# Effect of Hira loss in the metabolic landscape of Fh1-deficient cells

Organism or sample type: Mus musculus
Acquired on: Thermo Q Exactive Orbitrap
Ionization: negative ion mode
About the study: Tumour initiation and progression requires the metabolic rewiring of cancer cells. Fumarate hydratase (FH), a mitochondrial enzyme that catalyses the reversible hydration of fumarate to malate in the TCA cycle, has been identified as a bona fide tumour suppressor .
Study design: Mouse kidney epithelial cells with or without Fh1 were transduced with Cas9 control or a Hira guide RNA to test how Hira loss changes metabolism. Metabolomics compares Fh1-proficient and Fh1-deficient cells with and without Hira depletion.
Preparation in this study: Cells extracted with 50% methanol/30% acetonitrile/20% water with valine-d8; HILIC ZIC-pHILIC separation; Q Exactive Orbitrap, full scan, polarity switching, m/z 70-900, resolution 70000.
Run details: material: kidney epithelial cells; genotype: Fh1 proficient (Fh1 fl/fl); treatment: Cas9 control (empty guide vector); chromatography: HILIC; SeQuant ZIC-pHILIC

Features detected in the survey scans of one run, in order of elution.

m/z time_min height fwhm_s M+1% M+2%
164.000 8.99 2.1e5 11 - -
756.156 8.99 1.9e5 8 - -
624.067 8.99 1.7e5 7 - -
433.114 8.99 1.6e5 11 - -
353.090 8.99 1.5e5 18 - -
149.097 8.99 1.4e5 21 - -
175.025 8.99 1.2e5 7 - -
178.816 8.99 1.2e5 23 - -
507.128 8.99 1.1e5 9 - -
79.957 9.01 6.6e5 14 - -
79.957 9.01 4.4e5 17 - -
134.865 9.01 1.9e5 31 - -
505.107 9.01 1.4e5 7 - -
96.970 9.03 8.7e5 8 - -
194.050 9.03 2.3e5 17 - -
125.005 9.05 8.6e5 11 - -
506.126 9.05 6.4e5 10 - -
124.014 9.05 6.3e5 15 - -
306.087 9.05 2.3e5 21 - -
106.981 9.05 1.6e5 14 - -
427.127 9.05 1.5e5 10 - -
268.105 9.07 4.5e5 8 - -
346.128 9.07 2.1e5 13 - -
637.196 9.07 1.8e5 6 - -
127.007 9.07 1.8e5 3 - -
148.041 9.07 1.4e5 8 - -
763.228 9.07 1.3e5 9 - -
255.088 9.07 1.2e5 16 - -
320.092 9.07 1.1e5 10 - -
245.104 9.07 1.1e5 39 - -
310.127 9.09 1.0e6 13 15 -
436.160 9.09 9.6e5 15 16 -
316.117 9.09 5.1e5 20 - -
328.117 9.09 4.9e5 25 - -
341.151 9.09 4.9e5 11 - -
201.077 9.09 4.9e5 40 - -
73.029 9.09 4.6e5 32 - -
239.093 9.09 2.7e5 15 - -
158.127 9.09 2.4e5 537 - -
225.077 9.09 2.1e5 36 - -
239.112 9.09 2.1e5 29 - -
277.059 9.09 1.5e5 6 - -
217.072 9.09 1.4e5 15 - -
216.060 9.09 1.3e5 11 - -
592.199 9.09 1.2e5 20 - -
80.965 9.11 3.8e5 88 - -
116.035 9.11 3.3e5 10 - -
112.052 9.11 3.2e5 43 - -
74.025 9.11 2.3e5 34 - -
242.104 9.11 2.1e5 39 - -
170.083 9.11 2.0e5 38 - -
238.128 9.11 1.9e5 39 - -
188.093 9.11 1.8e5 17 - -
263.071 9.11 1.5e5 7 - -
376.139 9.11 1.3e5 7 - -
307.167 9.11 1.2e5 13 - -
202.073 9.11 1.2e5 8 - -
141.067 9.11 1.1e5 16 - -
89.037 9.11 1.0e5 10 - -
223.134 9.11 1.0e5 112 - -
196.098 9.11 9.9e4 14 - -
197.082 9.11 9.4e4 39 - -
345.144 9.13 3.2e5 9 - -
638.215 9.13 2.8e5 11 - -
693.263 9.13 1.5e5 10 - -
210.078 9.13 1.5e5 14 - -
364.093 9.13 1.3e5 10 - -
152.044 9.13 1.3e5 11 - -
174.049 9.13 1.2e5 13 - -
186.078 9.13 1.2e5 6 - -
228.052 9.13 1.1e5 18 - -
93.009 9.13 1.1e5 11 - -
227.093 9.15 4.2e5 39 - -
245.115 9.15 4.1e5 13 - -
202.084 9.15 3.8e5 10 - -
349.163 9.15 3.3e5 14 - -
215.093 9.15 2.9e5 42 - -
183.083 9.15 1.8e5 17 - -
199.098 9.15 1.6e5 12 - -
178.844 9.15 1.6e5 13 - -
111.957 9.15 1.0e5 9 - -
199.026 9.15 9.9e4 9 - -
188.057 9.15 8.9e4 13 - -
300.086 9.17 6.2e5 15 - -
282.092 9.17 5.2e5 15 - -
644.270 9.17 3.5e5 10 39 -
303.097 9.17 2.7e5 14 - -
189.077 9.17 2.2e5 42 - -
156.991 9.17 2.0e5 9 - -
254.104 9.17 1.8e5 36 - -
88.038 9.17 1.7e5 7 - -
185.065 9.17 1.5e5 7 - -
279.078 9.17 1.4e5 14 - -
769.284 9.17 1.1e5 7 - -
270.099 9.17 1.0e5 29 - -
559.205 9.17 9.9e4 7 - -
261.114 9.17 9.5e4 17 - -
352.084 9.17 9.0e4 10 - -
239.141 9.18 9.3e5 158 - -
79.525 9.18 5.3e5 14 - -
258.039 9.18 4.3e5 12 - -
181.027 9.18 4.0e5 14 - -
125.001 9.18 3.5e5 9 - -
360.070 9.18 3.5e5 15 - -
294.070 9.18 1.7e5 14 - -
172.062 9.18 1.3e5 8 - -
288.050 9.18 1.2e5 8 - -
182.059 9.18 1.1e5 12 - -
262.145 9.18 1.0e5 35 - -
252.136 9.18 8.5e4 29 - -
575.200 9.20 1.0e6 9 21 -
334.127 9.20 9.7e5 12 16 -
78.959 9.20 5.3e5 15 - -
292.073 9.20 5.1e5 14 - -
442.126 9.20 3.9e5 12 - -
162.078 9.20 3.5e5 13 - -
354.073 9.20 2.4e5 15 - -
127.051 9.20 2.1e5 17 - -
167.012 9.20 2.0e5 12 - -
557.189 9.20 2.0e5 10 - -
86.025 9.20 1.8e5 59 - -
170.102 9.20 1.7e5 20 - -
281.096 9.20 1.4e5 13 - -
132.030 9.20 1.1e5 16 - -
178.840 9.20 1.0e5 18 - -
168.059 9.20 9.1e4 34 - -
152.996 9.22 5.5e5 15 - -
213.017 9.22 5.1e5 14 - -
156.067 9.22 4.2e5 44 - -
192.989 9.22 4.1e5 15 - -
78.958 9.22 3.5e5 16 - -
832.304 9.22 3.2e5 9 28 -
381.204 9.22 1.8e5 40 - -
181.062 9.22 1.8e5 37 - -
283.107 9.22 1.6e5 14 - -
174.077 9.22 1.5e5 12 - -
242.044 9.22 1.3e5 9 - -
521.186 9.22 1.1e5 7 - -
770.301 9.22 1.0e5 8 - -
597.182 9.22 8.8e4 13 - -
154.052 9.22 8.7e4 39 - -
171.000 9.24 5.2e5 7 - -
411.166 9.24 4.4e5 13 17 -
318.116 9.24 3.8e5 15 - -
171.014 9.24 3.0e5 12 - -
143.072 9.24 2.3e5 119 - -
340.079 9.24 1.5e5 14 - -
254.989 9.24 1.2e5 8 - -
294.180 9.24 1.1e5 34 - -
189.132 9.24 1.0e5 21 - -
219.004 9.24 9.5e4 13 - -
359.074 9.24 9.2e4 9 - -
96.970 9.26 9.5e5 16 - -
166.062 9.26 1.0e5 14 - -
152.072 9.26 9.9e4 16 - -
170.046 9.26 9.0e4 34 - -
207.004 9.26 8.8e4 13 - -
155.060 9.28 3.9e5 17 - -
228.065 9.28 3.1e5 12 - -
110.072 9.28 2.6e5 34 - -
135.082 9.28 1.4e5 53 - -
158.046 9.28 1.0e5 20 - -
309.132 9.30 5.4e5 12 - -
125.900 9.30 3.0e5 35 - -
137.036 9.30 2.3e5 34 - -
336.142 9.30 1.8e5 15 - -
348.088 9.30 1.0e5 13 - -
264.161 9.32 8.4e4 27 - -
288.077 9.34 5.6e5 13 - -
365.116 9.34 3.6e5 8 - -
131.046 9.34 1.4e5 16 - -
321.050 9.34 1.2e5 14 - -
154.072 9.34 9.3e4 5 - -
622.220 9.34 8.9e4 5 - -
371.137 9.36 1.3e5 15 - -
122.033 9.36 1.2e5 42 - -
120.046 9.36 8.5e4 47 - -
290.092 9.38 4.7e5 13 - -
154.069 9.38 1.9e5 26 - -
420.119 9.38 1.1e5 13 - -
155.072 9.38 1.1e5 29 - -
166.047 9.38 9.6e4 20 - -
304.062 9.40 2.1e5 34 - -
303.084 9.42 2.6e5 13 - -
297.973 9.42 2.1e5 16 - -
285.065 9.42 1.5e5 16 - -
107.050 9.42 1.0e5 31 - -
155.002 9.42 8.5e4 19 - -
359.956 9.44 2.9e5 12 - -
283.975 9.44 2.8e5 12 - -
282.977 9.44 2.4e5 12 23 -
239.015 9.44 1.9e5 9 - -
100.986 9.45 2.1e5 39 - -
107.934 9.45 9.2e4 24 - -
219.165 9.45 8.5e4 12 - -
96.978 9.47 1.5e5 37 - -
444.200 9.47 1.3e5 24 - -
143.557 9.47 1.1e5 9 - -
310.103 9.47 9.4e4 8 - -
219.187 9.47 8.9e4 12 - -
266.741 9.49 1.9e5 26 - -
166.062 9.49 1.1e5 15 - -
137.987 9.49 1.0e5 21 - -
530.190 9.49 1.0e5 8 - -
140.011 9.49 9.7e4 19 - -
499.209 9.49 8.3e4 7 - -
80.917 9.51 2.7e5 22 - -
365.151 9.51 2.2e5 21 - -
178.816 9.51 1.6e5 22 - -
172.993 9.51 1.3e5 21 - -
302.001 9.51 1.2e5 12 - -
176.818 9.51 1.1e5 20 - -
297.057 9.51 9.4e4 14 - -
260.998 9.51 9.2e4 15 - -
167.852 9.51 8.7e4 21 - -
328.028 9.53 8.4e5 16 12 -
103.999 9.53 7.8e5 46 - -
292.017 9.53 4.0e5 12 - -
208.935 9.53 2.7e5 12 - -
154.948 9.53 2.7e5 10 - -
232.925 9.53 2.4e5 13 - -
377.143 9.53 1.8e5 17 - -
252.885 9.53 1.8e5 14 - -
206.047 9.53 1.3e5 14 - -
210.932 9.53 1.3e5 9 - -
174.955 9.53 1.2e5 8 - -
343.065 9.53 1.0e5 16 - -
312.973 9.53 9.6e4 13 - -
121.041 9.53 9.2e4 28 - -
190.016 9.53 8.5e4 13 - -
194.906 9.55 3.4e5 16 - -
235.954 9.55 2.8e5 14 - -
254.883 9.55 2.0e5 12 - -
116.929 9.55 1.9e5 19 - -
173.958 9.55 1.7e5 13 - -
217.049 9.55 1.5e5 15 - -
412.075 9.55 9.5e4 15 - -
313.932 9.55 9.4e4 10 - -
140.920 9.55 9.2e4 16 - -
335.076 9.55 8.3e4 14 - -
268.740 9.57 1.6e5 24 - -
213.186 9.57 1.1e5 40 - -
78.919 9.59 2.5e5 20 - -
363.024 9.59 1.5e5 19 - -
187.025 9.59 9.0e4 26 - -
244.068 9.59 8.4e4 17 - -
138.056 9.59 8.3e4 22 - -
125.900 9.61 2.4e5 8 - -
322.114 9.61 1.7e5 7 - -
334.106 9.61 1.6e5 6 - -
172.000 9.61 1.2e5 20 - -
185.093 9.61 9.2e4 23 - -
96.970 9.63 9.5e5 20 - -
327.142 9.63 5.0e5 27 - -
320.027 9.63 4.1e5 9 - -
300.132 9.63 3.3e5 12 - -
229.083 9.63 3.0e5 24 - -
325.126 9.63 2.9e5 9 - -
224.791 9.63 1.6e5 34 - -
271.083 9.63 9.2e4 22 - -
308.058 9.65 2.5e5 38 - -
331.073 9.65 1.9e5 17 - -
241.013 9.65 1.6e5 10 - -
145.055 9.67 9.9e5 12 - -
98.025 9.67 3.6e5 31 - -
385.147 9.67 3.2e5 10 21 -
127.077 9.67 2.1e5 172 - -
185.155 9.67 1.9e5 44 - -
251.166 9.67 1.6e5 169 - -
735.289 9.67 1.3e5 10 - -
239.078 9.67 1.2e5 15 - -
84.009 9.69 7.2e5 139 - -
524.202 9.69 4.9e5 20 - -
476.110 9.69 1.6e5 15 - -
92.022 9.69 1.5e5 32 - -
71.013 9.69 1.2e5 6 - -
102.038 9.69 9.8e4 34 - -
166.041 9.69 8.4e4 65 - -
97.041 9.71 2.5e5 11 - -
101.072 9.72 3.7e5 11 - -
481.165 9.72 3.3e5 16 - -
125.900 9.72 3.1e5 18 - -
329.088 9.72 1.8e5 13 - -
245.078 9.72 1.2e5 7 - -
107.025 9.74 6.9e5 11 - -
109.041 9.74 6.4e5 14 - -
82.030 9.74 1.7e5 8 - -
692.253 9.74 1.3e5 15 - -
229.044 9.74 1.2e5 10 - -
98.025 9.76 4.0e5 31 - -
567.239 9.76 2.4e5 22 - -
234.158 9.76 1.6e5 76 - -
106.017 9.76 1.1e5 7 - -
145.015 9.78 5.9e5 15 - -
243.039 9.78 5.4e5 15 - -
145.073 9.78 3.5e5 10 - -
221.183 9.78 2.5e5 39 - -
127.897 9.78 2.1e5 27 - -
128.049 9.78 1.5e5 7 - -
148.041 9.78 1.4e5 10 - -
123.902 9.80 9.0e5 180 - -
265.021 9.80 2.3e5 20 - -
155.108 9.80 1.1e5 35 - -
84.045 9.80 1.0e5 13 - -
188.068 9.82 3.3e5 13 - -
145.081 9.82 2.3e5 6 - -
115.921 9.82 1.5e5 20 - -
221.151 9.82 1.1e5 36 - -
128.072 9.82 1.0e5 40 - -
96.009 9.84 2.2e5 29 - -
111.020 9.84 1.9e5 32 - -
240.144 9.84 1.6e5 32 - -
180.067 9.84 1.2e5 31 - -
114.020 9.86 3.3e5 16 - -
194.046 9.86 1.6e5 13 - -
305.065 9.86 1.3e5 12 - -
525.205 9.86 1.2e5 6 - -
178.843 9.86 8.3e4 6 - -
113.036 9.88 6.8e5 13 - -
168.043 9.88 6.4e5 24 - -
342.135 9.88 1.8e5 29 - -
277.116 9.88 1.7e5 7 - -
224.791 9.88 1.4e5 34 - -
385.117 9.88 1.3e5 23 - -
188.104 9.88 1.0e5 12 - -
365.136 9.88 1.0e5 10 - -
307.116 9.88 9.6e4 6 - -
341.110 9.90 8.8e5 12 16 -
193.036 9.90 2.3e5 20 - -
299.098 9.90 1.8e5 9 - -
404.106 9.90 1.5e5 10 - -
95.025 9.90 1.3e5 22 - -
397.005 9.92 3.7e5 19 - -
321.024 9.92 2.3e5 18 - -
378.995 9.92 1.1e5 12 - -
322.114 9.92 1.1e5 12 - -
473.163 9.92 9.1e4 5 - -
94.038 9.94 9.4e4 22 - -
255.088 9.96 9.8e4 27 - -
305.012 9.97 3.8e5 14 - -
266.741 9.97 1.8e5 17 - -
268.740 9.97 1.4e5 19 - -
176.818 9.99 1.1e5 30 - -
403.557 10.01 4.8e5 12 35 -
178.816 10.01 1.6e5 31 - -
334.106 10.01 1.2e5 15 - -
260.998 10.01 8.7e4 12 - -
215.033 10.03 5.1e5 5 - -
808.121 10.03 2.9e5 12 27 -
171.007 10.03 2.0e5 7 - -
136.863 10.03 9.2e4 6 - -
74.024 10.05 6.0e5 3 - -
235.954 10.05 3.7e5 20 - -
254.883 10.05 3.1e5 21 - -
311.101 10.05 1.3e5 9 - -
313.932 10.05 1.3e5 19 - -
252.885 10.07 3.2e5 21 - -
292.017 10.07 2.9e5 9 - -
312.973 10.07 1.7e5 12 - -
412.075 10.07 9.0e4 15 - -
103.999 10.09 8.4e5 73 - -
87.009 10.09 4.1e5 54 - -
154.948 10.09 4.0e5 14 - -
164.036 10.09 4.0e5 19 - -
125.900 10.09 2.6e5 16 - -
173.958 10.09 2.5e5 9 - -
201.041 10.09 2.4e5 34 - -
206.047 10.09 1.4e5 16 - -
377.143 10.09 1.2e5 21 - -
170.046 10.09 1.1e5 20 - -
140.920 10.09 8.6e4 19 - -
250.037 10.09 8.3e4 14 - -
328.028 10.11 4.4e5 17 - -
241.072 10.11 4.0e5 28 - -
216.088 10.11 3.9e5 29 - -
78.919 10.11 3.9e5 28 - -
299.025 10.11 2.6e5 20 - -
141.075 10.11 2.6e5 36 - -
215.093 10.11 2.5e5 28 - -
170.083 10.11 2.1e5 29 - -
96.978 10.11 1.9e5 39 - -
155.035 10.11 1.9e5 30 - -
174.955 10.11 1.9e5 9 - -
343.065 10.11 1.6e5 21 - -
286.913 10.11 1.5e5 13 - -
247.990 10.11 1.4e5 7 - -
411.091 10.11 1.2e5 21 - -
209.935 10.11 1.1e5 12 - -
272.115 10.11 9.4e4 27 - -
166.062 10.11 9.4e4 9 - -
110.976 10.11 9.3e4 21 - -
249.056 10.13 1.0e6 12 10 -
129.092 10.13 9.1e5 47 - -
229.072 10.13 5.6e5 37 18 -
159.066 10.13 4.5e5 32 - -
76.970 10.13 3.6e5 133 - -
116.929 10.13 2.2e5 28 - -
176.057 10.13 2.1e5 74 - -
174.947 10.13 1.4e5 22 - -
245.104 10.13 1.3e5 20 - -
